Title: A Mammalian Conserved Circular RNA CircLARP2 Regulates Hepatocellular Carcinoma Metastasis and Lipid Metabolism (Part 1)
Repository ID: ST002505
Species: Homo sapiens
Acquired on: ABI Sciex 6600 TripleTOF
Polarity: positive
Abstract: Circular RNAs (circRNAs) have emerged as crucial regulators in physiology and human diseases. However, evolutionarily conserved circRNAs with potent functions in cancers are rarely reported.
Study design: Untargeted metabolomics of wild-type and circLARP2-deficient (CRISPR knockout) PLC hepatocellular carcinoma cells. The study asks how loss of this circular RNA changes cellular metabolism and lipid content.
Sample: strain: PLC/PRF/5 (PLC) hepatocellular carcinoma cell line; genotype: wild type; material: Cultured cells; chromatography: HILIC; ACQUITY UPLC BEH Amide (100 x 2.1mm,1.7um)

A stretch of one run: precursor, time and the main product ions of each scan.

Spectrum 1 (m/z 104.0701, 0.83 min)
Product m/z = 44.0503
Relative intensity = 1000

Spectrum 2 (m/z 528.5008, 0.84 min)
Product m/z = 255.2468 283.2576 283.2718 329.1997
Relative intensity = 200 1000 400 200

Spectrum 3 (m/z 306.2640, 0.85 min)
Product m/z = 57.0685 70.0622 132.0892 132.1005 146.1073 156.1724 200.1987 219.1624 244.2328
Relative intensity = 200 200 200 400 200 200 200 200 1000

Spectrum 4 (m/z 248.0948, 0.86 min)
Product m/z = 72.0414 86.9836 86.9954 89.0760 125.0158 136.0576 160.0758
Relative intensity = 500 500 1000 1000 500 500 500

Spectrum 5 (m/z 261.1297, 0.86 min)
Product m/z = 113.0684 261.1288
Relative intensity = 250 1000

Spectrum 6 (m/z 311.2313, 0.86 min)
Product m/z = 59.0482 71.0833 81.0657 89.0534 89.0627 95.0797 109.1052 119.0936 121.1063 129.0688 131.0834 133.0811 133.0957 135.1102 135.1184 136.0642 147.0771 147.1181 149.1327 153.0519 161.0926 181.0857 209.1119 209.1302 241.1724 259.1637 277.1678 277.1795
Relative intensity = 333 333 333 333 333 333 333 333 333 333 333 333 333 333 333 333 333 333 333 333 333 333 1000 333 333 667 333 333

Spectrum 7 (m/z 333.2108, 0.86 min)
Product m/z = 91.0550 109.1008 333.2124
Relative intensity = 500 500 1000

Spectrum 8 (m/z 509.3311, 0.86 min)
Product m/z = 134.0783 376.2618 376.2836
Relative intensity = 512 1000 512

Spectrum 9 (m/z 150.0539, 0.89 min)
Product m/z = 41.0416 65.0379 66.0413 67.0569 77.0355 78.0340 93.0584 94.0629 102.0428 104.0498 107.0700 117.0581 120.0431 121.0259 122.0592 132.0520 135.0971 150.0522
Relative intensity = 333 667 333 667 667 667 667 1000 333 667 333 333 333 333 333 333 333 667

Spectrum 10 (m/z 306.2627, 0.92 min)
Product m/z = 70.0634 84.0766 88.0723 102.0883 132.0990 146.1160 156.1762 182.1786 200.1831 200.2030 244.2287 261.1040 286.3052
Relative intensity = 298 149 298 149 447 298 149 149 149 745 1000 149 149

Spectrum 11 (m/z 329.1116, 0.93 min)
Product m/z = 45.0332 68.0456 69.0671 89.0547 89.0627 96.0385 98.9871 124.0357 124.0436 133.0843 168.0725 174.9958 211.0386 213.0501 213.0624 215.0237 222.0469 222.0679 223.0343 237.0742 240.0607 240.0846 243.0615 251.0302 268.0659 268.0752 269.0331 269.0470 269.0631 286.0648 286.0719 311.3092
Relative intensity = 185 93 93 93 185 93 1000 185 93 93 93 93 625 185 185 93 93 93 185 93 370 93 93 93 185 93 370 463 185 185 93 185

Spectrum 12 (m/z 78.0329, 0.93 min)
Product m/z = 52.0178
Relative intensity = 1000

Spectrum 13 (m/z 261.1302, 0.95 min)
Product m/z = 45.0350 70.0610 70.0704 88.0734 107.0875 141.0660 146.0529 148.0312 212.9782 243.1403
Relative intensity = 250 250 1000 250 250 500 250 250 250 250

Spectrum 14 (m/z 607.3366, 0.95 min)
Product m/z = 91.0536 111.0779 123.0564 123.0844 133.1021 149.0983 153.0918 171.1010 184.0590 189.1052 309.1187 337.2077 439.2039 485.2780 495.2594 551.3364 551.4024 605.5312
Relative intensity = 78 78 553 78 776 156 78 156 78 156 156 78 156 156 927 1000 156 78

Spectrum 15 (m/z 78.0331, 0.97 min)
Product m/z = 50.0156 51.0263 52.0229 78.0353
Relative intensity = 500 500 1000 500

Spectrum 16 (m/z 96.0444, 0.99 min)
Product m/z = 46.9966 51.0193 51.0253 63.9949 68.0478 78.0340 79.0352 96.0425
Relative intensity = 333 333 333 333 333 1000 333 667

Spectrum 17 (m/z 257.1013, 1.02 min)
Product m/z = 41.0389 45.0331 46.0382 55.0183 67.0523 81.0657 89.0613 90.0627 95.0837 99.0458 109.1036 133.0858 133.0923 134.0798 154.1227 156.0512 157.0728 159.0904 159.0975 171.0696 186.1064 196.1218 214.0911 230.2520 257.0999
Relative intensity = 40 326 200 40 40 40 402 292 40 40 40 80 40 40 40 40 80 80 160 120 1000 40 242 40 200

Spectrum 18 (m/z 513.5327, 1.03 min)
Product m/z = 89.0626 123.0547 133.0842 134.0765 134.0928 177.1119 228.2329 256.2669 275.2804 284.3014 312.3313 367.0858 513.5347
Relative intensity = 79 79 157 79 79 79 157 921 79 1000 79 79 478

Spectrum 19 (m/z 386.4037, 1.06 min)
Product m/z = 43.0516 70.0598 82.0747 83.0860 87.0439 88.0774 89.0587 91.0523 102.0925 106.0821 228.2309 246.2375 246.2552 338.3597 368.3769 368.4146
Relative intensity = 500 500 500 500 1000 1000 1000 500 500 1000 500 1000 1000 500 1000 1000

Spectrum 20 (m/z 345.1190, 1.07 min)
Product m/z = 45.0322 46.0383 87.0387 88.0735 89.0613 90.0614 131.0624 133.0875 134.0848 171.0882 178.1159 195.1235 196.1317 214.0830 221.1307 240.1587 242.0876 242.2188 270.0944 285.0912 285.1101 313.0770 313.1043
Relative intensity = 600 201 50 50 1000 317 50 487 201 50 101 50 50 50 50 50 50 50 101 50 101 50 50

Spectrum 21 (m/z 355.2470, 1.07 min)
Product m/z = 109.0274 141.0711 153.0049 153.0623 169.0576 179.0473 181.0668 197.0578 245.0856 245.0966 255.0740 257.0798 257.1001 261.0197 271.0675 273.0911 274.0952
Relative intensity = 84 55 151 26 59 26 86 106 26 26 26 26 69 1000 26 149 128

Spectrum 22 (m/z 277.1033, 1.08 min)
Product m/z = 57.0664 69.0706 70.0633 71.0857 72.0891 88.0695 88.0774 90.0827 91.0469 100.0173 102.0882 106.0850 123.0517 148.0381 217.0705 235.1567 235.1718 259.2541 259.2835
Relative intensity = 500 500 500 1000 500 500 1000 1000 500 500 500 500 500 500 500 500 1000 500 500

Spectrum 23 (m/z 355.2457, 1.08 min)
Product m/z = 109.0259 115.0538 141.0711 141.0811 152.0625 153.0031 169.0704 179.0435 181.0611 197.0637 215.0215 232.0917 245.1054 246.1052 257.0978 260.2052 261.0265 271.0698 273.0910 274.1021
Relative intensity = 56 21 57 21 21 135 46 21 49 99 21 21 21 21 44 21 1000 35 105 88

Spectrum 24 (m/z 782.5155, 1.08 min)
Product m/z = 146.9817 184.0667 599.4951 599.5397 663.4385 663.4747 723.4641 723.5132 723.5548
Relative intensity = 500 750 250 500 750 250 1000 1000 250

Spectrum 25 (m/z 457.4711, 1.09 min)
Product m/z = 120.0678 123.0548 228.2309 256.2535 256.2693 284.2921 342.3754 360.3700 360.3914 457.4751
Relative intensity = 158 158 1000 474 790 158 316 158 158 158

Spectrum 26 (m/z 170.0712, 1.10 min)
Product m/z = 92.0472 93.0530 107.0496 116.0507 134.0619 143.0540 143.0675 153.0517
Relative intensity = 250 250 250 500 250 500 750 1000

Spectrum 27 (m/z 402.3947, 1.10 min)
Product m/z = 59.0449 88.0695 89.0560 102.0597 103.0773 120.0646 123.0485 133.0809 157.1186 175.0942 283.1747 283.2598 340.3501 357.3325 357.3538 366.3377 366.3646
Relative intensity = 250 500 750 250 500 500 250 1000 250 250 500 250 1000 500 500 500 500

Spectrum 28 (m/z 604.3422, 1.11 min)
Product m/z = 120.0569 133.1020 399.0289 399.0401 502.9096
Relative intensity = 667 1000 667 333 333

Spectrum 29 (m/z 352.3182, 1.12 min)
Product m/z = 44.0475 74.0240 91.0509 114.0686 120.0800 160.0330 160.0401 173.0622 176.0662 248.0975 279.1009 282.1564 290.1169 291.1134 352.3139
Relative intensity = 333 333 333 333 333 1000 333 333 667 333 333 333 333 333 1000

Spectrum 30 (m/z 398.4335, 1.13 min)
Product m/z = 149.0246 182.0248 230.2543 334.1286 398.4286
Relative intensity = 62 62 125 62 1000

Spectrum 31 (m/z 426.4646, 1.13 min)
Product m/z = 85.0249 230.2372 247.2352 354.3188 354.3427 390.2943 390.3276 426.4636
Relative intensity = 229 115 115 344 344 115 344 1000

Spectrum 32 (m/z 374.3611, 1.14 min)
Product m/z = 57.0696 70.0633 86.0517 87.0373 88.0735 102.0839 114.0702 150.0849 268.2937 294.3135 312.3240 326.3453 326.3580 330.3430 337.2646 338.3002 338.3183 356.3187 356.3426 356.3691
Relative intensity = 46 46 46 46 139 46 92 46 46 46 1000 139 46 46 46 46 293 46 185 92

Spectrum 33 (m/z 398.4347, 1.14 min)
Product m/z = 120.0647 312.3116 374.3669 380.4107
Relative intensity = 1000 1000 1000 1000

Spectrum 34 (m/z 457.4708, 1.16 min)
Product m/z = 200.2068 228.2310 256.2582 256.2762 284.2875 401.2191 457.4754
Relative intensity = 113 640 624 1000 113 113 226

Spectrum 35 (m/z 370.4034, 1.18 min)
Product m/z = 72.0748 89.0533 131.0639 202.2118 220.0619 230.2328 230.2541 258.2797 343.1167 370.4022
Relative intensity = 40 40 40 40 40 40 79 40 40 1000

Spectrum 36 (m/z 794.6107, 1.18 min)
Product m/z = 86.0933 184.0685 184.0761 653.5327 735.5178 735.5635 794.6018
Relative intensity = 101 304 304 101 101 101 1000

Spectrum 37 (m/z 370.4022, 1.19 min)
Product m/z = 45.0350 70.0633 85.1040 88.0787 106.0850 114.0581 162.0373 230.2371 230.2541 258.2751 258.2932 284.2943 284.3156 301.3729 302.3006 303.8026 328.0685 352.1134 352.3112 352.3297 370.4021
Relative intensity = 24 48 48 121 97 24 48 24 24 24 24 121 97 24 1000 24 24 24 24 24 430

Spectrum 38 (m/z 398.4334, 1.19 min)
Product m/z = 109.0918 198.0531 230.2456 236.0797 256.2444 269.0490 274.2741 336.3308 336.3514 352.1240 370.3886 370.4102 380.3639 380.4379 398.4340
Relative intensity = 52 52 52 52 52 52 52 52 52 52 52 52 52 52 1000

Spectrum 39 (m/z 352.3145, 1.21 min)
Product m/z = 41.0371 57.0674 67.0477 81.0707 83.0809 87.0386 91.0576 101.0585 114.0311 145.0780 160.0383 173.0622 173.0752 176.0718 176.0774 189.0587 194.1098 205.0774 208.0685 234.0825 236.0689 255.0985 261.0990 264.0591 265.0991 279.1150 279.1314 280.0878 282.1541 304.3024 306.0749 307.1083 309.0815
Relative intensity = 344 344 344 344 344 344 344 656 344 344 1000 344 344 1000 656 344 344 344 344 344 344 656 656 344 344 656 656 344 344 656 344 344 344

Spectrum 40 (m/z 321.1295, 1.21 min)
Product m/z = 55.0547 57.0695 67.0522 69.0670 81.0732 83.0846 95.0795 97.1043 100.0692 100.0790 109.1035 111.1192 121.1014 123.1123 125.0894 135.1263 137.0673 154.0267 157.0849 167.1262 169.0647 177.1211 207.0641 229.2379 257.2619 258.2681 259.2582
Relative intensity = 667 667 333 667 667 667 333 1000 333 667 667 333 333 333 333 333 333 333 333 333 333 333 333 667 333 333 333
